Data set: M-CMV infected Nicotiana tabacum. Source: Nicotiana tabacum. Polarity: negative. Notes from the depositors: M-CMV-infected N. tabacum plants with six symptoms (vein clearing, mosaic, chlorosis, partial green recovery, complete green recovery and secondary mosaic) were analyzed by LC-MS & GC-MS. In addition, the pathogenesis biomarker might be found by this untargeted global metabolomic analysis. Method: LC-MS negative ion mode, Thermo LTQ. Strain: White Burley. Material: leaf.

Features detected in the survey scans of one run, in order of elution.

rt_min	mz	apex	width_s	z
5.94	429.2	2.1e3	10	-
5.94	536.7	2.0e3	5	-
5.94	654.2	2.0e3	7	-
5.94	371.1	1.8e3	3	-
5.94	376.2	1.4e3	6	-
5.94	563.7	1.4e3	6	-
5.94	700.6	1.2e3	3	-
5.95	633.8	4.1e3	22	-
5.95	495.6	3.1e3	6	-
5.95	659.1	2.7e3	4	-
5.95	915.5	2.0e3	5	-
5.95	943.8	1.8e3	4	-
5.95	170.2	1.6e3	15	-
5.95	640.4	1.6e3	4	-
5.96	862.7	2.5e3	4	-
5.96	782.0	1.6e3	4	-
5.96	463.7	1.6e3	7	-
5.96	726.9	1.3e3	4	-
5.96	307.4	9.8e2	5	-
5.97	297.3	5.1e3	5	1
5.97	861.0	4.6e3	4	-
5.97	592.7	2.9e3	15	-
5.97	160.3	2.5e3	8	-
5.97	697.6	2.3e3	10	-
5.97	673.2	2.3e3	2	-
5.97	201.2	2.1e3	7	-
5.97	689.8	1.9e3	6	-
5.97	395.0	1.9e3	3	-
5.97	954.0	1.5e3	4	-
5.97	902.5	1.2e3	4	-
5.97	408.0	2.6e3	8	-
5.97	895.3	2.1e3	5	-
5.97	644.1	2.1e3	3	-
5.97	796.7	2.0e3	9	1
5.97	504.9	1.9e3	19	-
5.97	651.7	1.9e3	6	-
5.97	666.1	1.5e3	2	-
5.97	581.5	1.5e3	4	-
5.97	766.8	1.4e3	8	-
5.97	197.2	1.3e3	8	-
5.97	323.4	1.1e3	4	-
5.98	462.8	1.9e3	14	-
5.98	426.6	1.5e3	3	-
5.98	704.8	1.1e3	6	-
5.99	809.7	3.8e3	13	-
5.99	596.4	3.7e3	4	1
5.99	708.9	3.5e3	3	-
5.99	967.5	3.2e3	6	-
5.99	152.1	3.1e3	23	-
5.99	575.5	2.3e3	6	-
5.99	523.3	1.8e3	2	-
5.99	877.6	1.8e3	10	-
5.99	439.6	1.4e3	9	-
5.99	683.2	1.4e3	2	-
5.99	452.6	1.3e3	6	-
5.99	864.5	1.3e3	9	-
5.99	549.5	1.2e3	11	-
5.99	914.9	1.1e3	4	-
5.99	755.9	1.0e3	3	-
5.99	856.5	9.0e2	4	-
5.99	230.0	7.9e2	5	-
6.00	582.3	4.2e3	2	1
6.00	541.8	3.4e3	2	-
6.00	806.7	2.3e3	5	-
6.00	735.6	2.2e3	8	-
6.00	270.5	1.7e3	10	-
6.00	653.7	1.5e3	9	-
6.00	685.9	1.5e3	7	-
6.00	128.0	1.4e3	9	-
6.00	780.7	1.4e3	5	-
6.00	781.6	1.2e3	4	-
6.00	437.5	4.6e3	4	1
6.00	241.3	3.2e3	20	-
6.00	701.7	2.8e3	6	-
6.00	461.6	2.7e3	13	-
6.00	425.5	2.5e3	8	-
6.00	315.2	2.2e3	7	-
6.00	890.1	2.1e3	6	-
6.00	918.6	2.1e3	9	-
6.00	707.8	2.0e3	5	-
6.00	479.7	1.9e3	6	-
6.00	893.1	1.8e3	9	-
6.00	942.2	1.8e3	3	-
6.00	801.8	1.7e3	4	-
6.00	977.8	1.7e3	6	-
6.00	657.5	1.5e3	8	-
6.00	225.2	1.4e3	6	-
6.00	972.6	1.3e3	5	-
6.01	776.7	4.4e3	17	-
6.01	751.6	4.3e3	8	-
6.01	111.2	3.6e3	3	-
6.01	625.4	2.8e3	4	-
6.01	527.6	1.8e3	5	-
6.01	958.6	1.7e3	12	-
6.01	349.4	1.5e3	9	-
6.01	141.1	1.5e3	21	-
6.01	916.4	1.5e3	4	-
6.01	905.4	1.4e3	7	-
6.02	501.5	4.5e3	5	-
6.02	180.1	2.8e3	33	-
6.02	683.6	2.3e3	2	-
6.02	449.6	1.7e3	11	-
6.02	233.3	1.3e3	4	-
6.02	979.8	1.3e3	4	-
6.02	945.4	1.1e3	3	-
6.02	815.7	1.1e3	5	-
6.03	936.9	2.4e3	5	-
6.03	677.7	1.7e3	5	-
6.03	954.5	1.7e3	3	-
6.03	211.2	1.5e3	19	-
6.03	618.1	1.4e3	3	-
6.03	493.5	1.3e3	12	-
6.03	825.4	1.1e3	6	-
6.03	736.6	3.7e3	4	1
6.03	670.6	3.5e3	7	-
6.03	951.4	3.3e3	5	1
6.03	416.3	1.4e3	4	-
6.03	704.7	1.2e3	3	-
6.03	904.4	1.1e3	4	-
6.03	981.5	1.1e3	3	-
6.03	342.3	8.2e2	2	-
6.04	789.0	3.5e3	4	-
6.04	265.2	1.9e3	4	-
6.04	120.1	1.8e3	10	-
6.04	478.7	1.7e3	12	-
6.04	891.4	1.6e3	2	-
6.04	979.0	1.4e3	3	-
6.04	820.6	1.3e3	3	-
6.05	567.5	6.1e3	3	1
6.05	327.4	5.3e3	2	1
6.05	464.6	4.4e3	8	-
6.05	381.5	3.1e3	5	-
6.05	326.5	2.9e3	3	-
6.05	707.2	2.9e3	5	-
6.05	726.8	1.7e3	7	-
6.05	502.6	1.6e3	9	-
6.05	298.4	1.6e3	8	-
6.05	303.3	9.3e2	5	-
6.05	972.0	8.6e2	4	-
6.06	667.8	3.8e3	6	-
6.06	915.7	2.9e3	3	1
6.06	690.3	1.9e3	9	-
6.06	594.9	1.7e3	9	-
6.06	547.6	1.6e3	14	-
6.06	973.5	1.3e3	8	-
6.06	882.5	1.0e3	4	-
6.06	187.2	4.9e3	27	-
6.06	423.5	4.8e3	8	-
6.06	669.5	4.5e3	7	-
6.06	431.5	3.8e3	3	-
6.06	395.6	3.4e3	7	-
6.06	420.7	2.9e3	9	-
6.06	870.7	2.5e3	4	-
6.06	388.8	1.9e3	5	-
6.06	553.5	1.8e3	6	-
6.06	704.3	1.7e3	3	-
6.06	310.6	1.4e3	4	-
6.06	850.5	1.3e3	3	-
6.06	142.2	9.2e2	10	-
6.06	497.0	8.8e2	4	-
6.06	857.3	7.3e2	4	-
6.07	411.6	3.3e3	7	-
6.07	432.7	3.2e3	4	-
6.07	764.7	2.3e3	3	-
6.07	956.6	2.1e3	4	-
6.07	624.9	2.0e3	8	-
6.07	842.7	2.0e3	3	-
6.07	666.6	1.8e3	8	-
6.07	688.0	1.8e3	5	-
6.07	799.6	1.5e3	13	-
6.07	156.2	1.3e3	16	-
6.07	677.1	9.4e2	2	-
6.07	485.2	8.6e2	4	-
6.08	860.4	4.9e3	13	-
6.08	619.8	4.8e3	15	-
6.08	763.7	2.6e3	11	-
6.08	968.5	2.5e3	3	-
6.08	911.6	2.2e3	3	-
6.08	703.6	2.1e3	7	-
6.08	466.5	1.6e3	7	-
6.08	821.5	1.6e3	5	-
6.08	98.1	1.6e3	9	-
6.08	463.5	1.5e3	5	-
6.08	503.3	1.4e3	5	-
6.08	780.3	1.2e3	4	-
6.08	655.9	1.2e3	4	-
6.08	222.4	1.0e3	5	-
6.09	759.1	5.3e3	5	-
6.09	282.6	4.1e3	13	-
6.09	606.7	3.2e3	19	-
6.09	392.3	2.6e3	5	-
6.09	174.0	2.1e3	19	-
6.09	640.7	2.0e3	11	-
6.09	386.8	1.6e3	9	-
6.09	509.2	1.3e3	4	-
6.09	700.7	9.9e2	5	-
6.09	503.8	9.9e2	6	-
6.09	350.8	4.9e3	3	1
6.09	797.6	3.1e3	4	1
6.09	682.5	2.1e3	10	-
